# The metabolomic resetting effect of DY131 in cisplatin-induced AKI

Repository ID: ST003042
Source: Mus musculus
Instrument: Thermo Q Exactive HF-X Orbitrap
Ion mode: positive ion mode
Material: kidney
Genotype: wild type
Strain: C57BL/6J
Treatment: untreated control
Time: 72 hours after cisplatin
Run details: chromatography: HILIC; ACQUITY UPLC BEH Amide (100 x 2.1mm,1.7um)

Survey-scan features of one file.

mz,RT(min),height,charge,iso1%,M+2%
84.1,2.43,4.2e5,-,-,-
147.0,2.43,3.8e5,-,-,-
734.6,2.44,9.7e6,-,-,-
706.5,2.44,5.6e5,1,43,-
87.1,2.46,6.9e5,-,-,-
128.1,2.53,1.5e6,-,-,-
114.1,2.53,7.8e5,1,6,-
181.0,2.55,7.9e5,-,-,-
122.1,2.55,7.3e5,-,-,-
204.1,2.55,7.1e5,1,9,-
137.0,2.55,6.9e5,-,-,-
285.1,2.55,4.2e5,-,-,-
129.1,2.55,3.9e5,-,-,-
99.1,2.55,3.7e5,-,-,-
191.1,2.58,9.4e5,1,9,14
151.1,2.59,4.6e5,-,-,-
170.1,2.63,5.8e5,-,-,-
336.1,2.64,8.9e6,1,22,-
352.2,2.64,2.0e6,1,20,-
864.6,2.64,9.1e5,1,62,21
816.6,2.66,9.9e6,1,49,-
878.6,2.66,7.2e5,1,48,29
854.6,2.67,2.6e6,1,50,29
366.3,2.67,3.7e5,-,-,-
774.5,2.69,7.5e6,1,51,-
776.6,2.69,3.1e6,1,38,-
860.6,2.69,3.9e5,-,-,-
772.5,2.70,2.9e6,1,47,-
791.6,2.70,2.6e6,-,-,-
752.6,2.70,1.3e6,-,-,-
858.6,2.70,4.5e5,-,-,-
818.6,2.72,1.8e7,1,56,25
834.6,2.73,1.9e7,1,55,22
832.6,2.73,1.1e7,1,51,-
830.6,2.73,7.4e6,1,49,-
748.5,2.73,5.8e6,1,37,28
792.6,2.75,1.1e8,1,47,14
810.6,2.75,2.2e7,1,49,-
790.6,2.75,5.0e6,-,-,-
724.5,2.75,3.0e6,1,44,15
806.6,2.78,1.7e8,1,51,20
804.5,2.78,3.3e6,1,60,-
778.6,2.78,2.8e6,-,-,-
782.6,2.79,9.0e7,1,49,-
812.6,2.79,3.9e6,1,46,-
768.6,2.81,1.8e7,1,46,13
764.5,2.81,1.0e7,1,55,-
766.5,2.81,9.1e6,1,55,-
780.5,2.81,7.6e6,-,-,-
837.6,2.81,1.4e6,-,-,-
627.5,2.81,8.5e5,-,-,-
625.5,2.81,7.4e5,-,-,-
786.6,2.82,2.6e7,1,42,23
623.5,2.82,6.3e5,-,-,-
822.6,2.82,3.9e5,1,59,-
740.5,2.84,1.4e7,1,41,21
738.5,2.84,1.6e6,-,-,-
599.5,2.84,1.1e6,1,42,-
746.6,2.85,4.2e6,1,45,-
181.0,2.85,8.6e5,-,-,-
758.6,2.87,1.2e8,1,45,-
760.6,2.87,6.2e7,1,41,12
756.6,2.87,6.6e6,1,45,-
744.6,2.87,3.3e6,1,43,-
730.5,2.88,1.7e6,-,-,-
184.1,2.88,1.6e6,-,-,-
718.6,2.88,1.4e6,1,42,-
336.1,2.88,1.2e6,-,-,-
734.6,2.90,7.9e7,1,46,11
732.6,2.90,1.4e7,1,47,-
720.6,2.90,2.0e6,1,52,-
320.1,2.90,1.5e6,-,-,-
716.5,2.91,3.1e6,1,38,-
714.5,2.91,6.4e5,-,-,-
706.5,2.93,5.3e6,1,39,10
704.5,2.93,7.4e5,1,29,-
692.6,2.93,6.6e5,1,36,-
257.1,2.94,5.8e6,1,12,-
145.0,2.94,7.2e5,-,-,-
113.0,2.94,4.3e5,-,-,-
130.1,2.95,6.2e5,-,-,-
108.1,2.95,4.8e5,-,-,-
222.1,2.97,9.0e5,1,13,-
165.1,2.97,5.6e5,-,-,-
99.0,2.97,4.0e5,-,-,-
111.1,2.98,2.3e6,-,-,-
181.0,2.98,2.2e6,1,7,-
350.1,2.98,4.6e5,-,-,-
101.1,2.98,4.5e5,-,-,-
336.1,3.00,8.0e6,-,-,-
112.1,3.00,3.8e5,-,-,-
336.1,3.04,1.6e8,1,20,3
352.2,3.04,3.9e7,1,22,-
136.6,3.04,2.2e6,-,-,-
179.1,3.04,5.7e5,-,-,-
273.1,3.06,1.5e7,-,-,-
137.0,3.07,7.8e8,1,5,-
114.1,3.07,6.4e7,1,4,-
250.1,3.07,6.0e6,-,-,-
110.0,3.07,2.0e6,-,-,-
119.0,3.07,1.8e6,-,-,-
175.0,3.07,1.7e6,-,-,-
224.0,3.07,1.4e6,-,-,-
227.1,3.07,5.9e5,-,-,-
268.1,3.09,4.4e8,1,10,1
404.1,3.09,6.9e6,1,17,-
159.0,3.09,5.9e6,1,14,-
178.1,3.09,5.3e6,-,-,-
200.0,3.09,6.2e5,-,-,-
94.0,3.09,5.2e5,-,-,-
136.1,3.10,1.0e8,-,-,-
266.9,3.12,1.0e6,-,-,-
126.0,3.13,4.7e5,-,-,-
128.1,3.15,3.3e6,-,-,-
713.1,3.15,2.1e6,-,-,-
711.1,3.15,1.7e6,-,-,-
715.1,3.15,1.7e6,-,-,-
717.1,3.15,1.1e6,-,-,-
340.1,3.15,3.9e5,-,-,-
709.1,3.16,8.2e5,-,-,-
84.1,3.18,4.6e5,-,-,-
113.0,3.18,4.4e5,-,-,-
198.0,3.19,6.7e5,-,-,-
240.1,3.19,3.8e5,-,-,-
188.1,3.21,2.2e6,1,8,-
239.1,3.21,3.7e5,-,-,-
320.1,3.22,4.9e7,1,20,-
336.1,3.22,2.9e7,1,22,-
326.1,3.22,3.9e5,-,-,-
331.2,3.24,3.0e6,-,-,-
145.0,3.24,5.7e5,-,-,-
87.1,3.24,5.4e5,-,-,-
128.1,3.30,3.7e6,-,-,-
199.0,3.30,3.9e5,-,-,-
101.1,3.30,3.7e5,-,-,-
703.6,3.31,2.0e7,1,44,-
701.6,3.31,1.0e7,1,43,-
123.1,3.31,4.2e6,-,-,-
226.1,3.31,2.2e6,1,10,-
472.3,3.31,1.8e6,1,25,7
112.1,3.31,1.7e6,-,-,-
222.1,3.31,1.6e6,1,10,-
165.1,3.31,1.1e6,-,-,-
264.1,3.31,7.6e5,-,-,-
206.1,3.31,3.9e5,-,-,-
448.3,3.33,4.1e6,1,29,12
338.1,3.34,9.0e6,1,22,-
84.1,3.34,4.8e5,-,-,-
426.4,3.36,8.8e6,1,26,29
181.0,3.36,4.2e6,1,6,-
813.7,3.37,4.2e6,1,48,19
175.1,3.37,2.2e6,1,5,-
352.1,3.37,8.7e5,1,18,-
317.2,3.37,4.9e5,-,-,-
424.3,3.39,9.4e6,1,27,-
811.7,3.39,4.2e6,1,53,-
130.1,3.39,3.0e6,1,6,-
809.6,3.39,7.3e5,1,54,-
400.3,3.40,8.2e6,1,24,-
785.6,3.40,1.7e6,1,47,-
422.3,3.40,6.0e5,-,-,-
162.1,3.40,4.0e5,-,-,-
164.1,3.42,3.3e6,-,-,-
398.3,3.42,2.1e6,1,26,-
166.1,3.44,2.9e6,1,6,-
759.6,3.44,4.1e5,-,-,-
190.0,3.45,2.6e6,1,8,-
731.6,3.45,8.2e5,1,44,-
196.1,3.45,7.2e5,-,-,-
396.3,3.45,6.5e5,-,-,-
729.6,3.45,4.8e5,1,51,-
703.6,3.48,6.6e7,1,44,9
184.1,3.48,5.8e6,1,5,-
372.3,3.48,1.1e6,1,19,-
725.6,3.48,7.7e5,1,42,-
391.8,3.48,5.2e5,-,-,-
370.3,3.48,5.1e5,1,22,-
125.0,3.48,4.2e5,-,-,-
701.6,3.50,3.2e7,1,44,-
723.5,3.50,3.8e5,1,46,-
142.0,3.51,3.5e6,-,-,-
137.0,3.51,3.2e6,-,-,-
689.6,3.51,1.5e6,1,35,-
675.5,3.51,9.2e5,1,34,-
124.0,3.51,8.9e5,-,-,-
568.3,3.53,1.7e7,1,34,7
160.1,3.53,2.0e6,1,8,-
368.3,3.53,1.0e6,1,24,-
408.3,3.53,5.5e5,-,-,-
230.1,3.54,7.3e5,-,-,-
506.4,3.54,5.3e5,-,-,-
590.3,3.54,4.3e5,-,-,-
566.3,3.54,4.2e5,-,-,-
544.3,3.56,1.5e7,1,32,14
322.1,3.56,9.1e5,1,17,-
651.5,3.57,2.6e6,1,45,13
480.3,3.57,2.0e6,1,25,-
928.6,3.57,1.2e6,1,49,-
115.1,3.57,6.7e5,-,-,-
911.6,3.57,4.8e5,-,-,-
627.5,3.59,8.3e6,1,42,13
128.1,3.59,3.6e6,-,-,-
904.6,3.59,2.9e6,1,53,17
887.6,3.59,1.4e6,1,51,18
625.5,3.59,8.3e5,-,-,-
542.3,3.59,6.2e5,-,-,-
238.1,3.59,5.4e5,-,-,-
520.3,3.60,1.9e7,1,28,-
623.5,3.60,2.4e6,1,40,-
900.6,3.60,8.3e5,1,52,-
298.1,3.60,4.8e5,-,-,-
883.5,3.60,4.7e5,1,45,-
466.3,3.60,3.9e5,-,-,-
315.1,3.60,3.8e5,-,-,-
496.3,3.62,2.8e7,-,-,-
599.5,3.62,2.2e6,1,42,14
552.4,3.62,1.2e6,-,-,-
527.3,3.62,9.5e5,-,-,-
464.3,3.62,7.9e5,-,-,-
385.3,3.62,7.4e5,1,24,-
166.1,3.62,6.5e5,-,-,-
876.6,3.62,5.4e5,-,-,-
502.3,3.63,4.1e6,1,30,-
836.5,3.63,1.7e6,1,49,21
361.3,3.63,1.2e6,1,24,-
550.4,3.63,9.8e5,-,-,-
812.5,3.65,5.3e6,1,50,14
538.4,3.65,1.3e6,-,-,-
810.5,3.65,5.5e5,-,-,-
603.5,3.65,4.1e5,-,-,-
548.4,3.65,3.9e5,-,-,-
524.4,3.66,9.0e7,1,18,5
438.3,3.66,1.1e6,1,20,-
546.4,3.66,1.1e6,-,-,-
808.5,3.66,9.3e5,1,58,-
522.4,3.68,1.5e7,1,27,-
784.5,3.68,1.7e6,1,44,13
510.4,3.69,2.6e6,1,24,-
520.3,3.71,1.2e7,1,27,-
442.4,3.71,7.0e5,-,-,-
478.3,3.71,4.5e5,-,-,-
496.3,3.72,1.6e8,1,26,5
991.7,3.72,3.0e6,1,45,-
788.5,3.72,6.0e5,1,42,-
534.3,3.72,5.4e5,-,-,-
104.1,3.72,5.0e5,-,-,-
790.6,3.72,3.7e5,1,44,-
508.4,3.74,2.1e6,-,-,-
518.3,3.74,1.6e6,1,28,-
494.3,3.74,1.6e6,-,-,-
502.3,3.75,2.7e6,1,29,-
128.1,3.75,2.4e6,-,-,-
342.2,3.75,1.7e6,1,20,-
440.3,3.75,6.0e5,-,-,-
341.3,3.75,4.6e5,-,-,-
482.4,3.77,1.6e7,1,24,4
146.1,3.77,4.7e6,1,6,16
480.3,3.77,2.8e6,-,-,-
416.3,3.77,7.3e5,1,28,-
468.3,3.78,4.4e5,1,23,-
454.3,3.81,3.7e6,1,23,-
111.1,3.84,9.7e5,-,-,-
136.1,3.86,2.0e7,-,-,-
155.1,3.88,7.0e5,-,-,-
275.1,3.91,2.0e6,-,-,-
129.1,3.91,5.7e5,-,-,-
806.6,3.91,4.6e5,-,-,-
792.6,3.91,3.9e5,1,48,-
540.3,3.91,3.7e5,-,-,-
137.0,3.95,3.1e8,1,5,-
269.1,3.95,5.1e7,1,10,-
537.2,3.95,1.7e7,1,21,4
178.1,3.95,2.3e6,1,12,-
110.0,3.95,1.2e6,-,-,-
136.6,3.95,7.8e5,-,-,-
119.0,3.95,5.7e5,-,-,-
404.1,3.97,2.2e6,1,21,-
291.1,3.97,1.7e6,1,11,-
380.1,3.97,6.2e5,-,-,-
327.1,3.97,5.6e5,-,-,-
130.1,4.00,6.6e5,-,-,-
141.1,4.00,5.3e5,-,-,-
240.1,4.01,2.0e6,1,16,-
559.1,4.01,7.6e5,1,26,-
307.0,4.03,1.4e6,-,-,-
158.1,4.04,9.9e5,-,-,-
146.0,4.13,6.0e6,1,4,3
100.0,4.13,5.8e5,-,-,-
260.2,4.18,8.9e5,-,-,-
152.1,4.20,6.2e6,1,4,-
158.1,4.20,1.4e6,-,-,-
174.0,4.20,9.3e5,-,-,-
190.0,4.20,5.3e5,-,-,-
298.1,4.24,3.9e5,1,14,-
181.0,4.26,2.1e6,-,-,-
144.1,4.26,7.6e5,1,9,-
222.1,4.26,6.9e5,-,-,-
134.0,4.27,8.3e5,-,-,-
316.2,4.34,3.1e6,1,17,2
112.1,4.35,7.9e6,1,4,-
244.1,4.35,1.0e6,1,10,-
546.3,4.35,8.3e5,1,29,-
355.1,4.35,4.1e5,1,12,-
361.3,4.41,1.1e6,1,27,20
122.1,4.41,7.2e5,-,-,-
126.1,4.41,4.1e5,-,-,-
127.1,4.45,5.6e6,-,-,-
130.1,4.45,7.9e5,1,7,-
74.1,4.46,1.4e6,1,4,-
246.2,4.48,3.0e6,1,12,1
99.1,4.48,1.2e6,-,-,-
526.3,4.48,7.4e5,1,26,-
139.1,4.49,4.2e5,-,-,-
104.1,4.56,9.3e5,1,6,-
583.3,4.56,6.6e5,1,32,-
341.3,4.56,4.6e5,1,24,-
601.3,4.56,4.3e5,1,25,-
90.1,4.62,5.7e5,-,-,-
89.0,4.65,1.7e6,-,-,-
232.2,4.70,4.4e6,1,13,-
166.1,4.73,1.8e7,1,9,-
120.1,4.73,1.1e7,1,7,-
103.1,4.73,9.5e5,-,-,-
288.2,4.75,4.4e5,-,-,-
74.1,4.75,4.1e5,-,-,-
152.1,4.76,2.2e7,1,5,-
284.1,4.76,1.3e7,1,10,-
158.1,4.76,7.3e6,1,8,-
99.1,4.76,6.8e5,-,-,-
193.0,4.76,4.3e5,1,10,11
104.1,4.78,1.2e7,-,-,-
188.1,4.78,2.4e6,1,11,-
205.1,4.78,2.2e6,-,-,-
306.1,4.78,7.5e5,-,-,-
322.1,4.78,6.0e5,-,-,-
567.2,4.78,5.0e5,-,-,-
132.1,4.81,2.2e7,1,6,-
86.1,4.81,3.5e6,-,-,-
135.1,4.81,1.4e6,-,-,-
104.1,4.84,4.5e8,1,6,-
207.2,4.84,8.6e6,1,9,-
104.4,4.84,8.9e5,-,-,-
221.2,4.88,1.8e7,1,10,-
118.1,4.90,1.1e8,1,5,-
235.2,4.90,2.7e6,-,-,-
144.1,4.90,1.1e6,-,-,-
127.1,4.90,8.1e5,-,-,-
220.1,4.90,5.4e5,-,-,-
257.1,4.90,4.9e5,-,-,-
137.0,4.91,5.3e6,-,-,-
140.1,4.91,1.0e6,-,-,-
86.1,4.97,4.4e6,1,5,2
116.1,4.99,2.7e6,-,-,-
98.1,4.99,7.3e5,-,-,-
130.1,5.04,1.6e6,-,-,-
218.1,5.05,3.1e6,1,10,-
181.0,5.07,5.0e6,1,6,6
137.0,5.07,2.5e6,-,-,-
165.1,5.07,1.4e6,-,-,-
206.1,5.07,3.8e5,-,-,-
282.1,5.08,1.6e6,1,11,9
136.1,5.10,2.9e6,-,-,-
222.1,5.10,1.5e6,1,10,-
99.1,5.10,4.5e5,-,-,-
138.1,5.11,1.6e7,1,6,-
150.1,5.16,1.2e7,1,5,4
133.0,5.16,2.2e6,1,5,-
260.1,5.16,1.5e6,1,13,-
205.1,5.18,2.7e6,-,-,-
102.1,5.24,9.6e6,-,-,-
162.1,5.24,3.9e6,1,6,-
120.1,5.25,6.6e7,1,5,-
119.1,5.25,9.6e5,-,-,-
176.2,5.27,6.3e5,-,-,-
126.0,5.28,2.6e8,1,2,4
167.0,5.28,2.6e7,1,4,4
251.0,5.28,1.8e7,1,3,11
143.0,5.28,5.0e6,-,-,-
501.1,5.28,3.6e6,1,12,16
626.1,5.28,2.8e6,1,20,25
108.0,5.28,2.0e6,-,-,-
376.0,5.28,1.8e6,-,-,-
751.1,5.28,1.1e6,1,22,28
876.1,5.28,9.8e5,1,41,-
518.1,5.28,4.5e5,-,-,-
246.0,5.28,4.2e5,-,-,-
1018.1,5.28,3.8e5,-,-,-
137.1,5.30,9.2e6,1,13,-
276.1,5.30,1.2e6,-,-,-
113.0,5.31,1.1e6,-,-,-
187.0,5.31,9.9e5,-,-,-
226.1,5.33,1.2e6,1,12,-
395.0,5.36,6.8e5,1,29,-
414.0,5.37,4.2e5,-,-,-
212.1,5.37,3.9e5,-,-,-
118.1,5.39,1.7e7,-,-,-
229.2,5.39,2.0e6,1,9,5
148.1,5.39,1.4e6,-,-,-
244.1,5.39,6.7e5,1,11,-
203.1,5.40,2.4e6,-,-,-
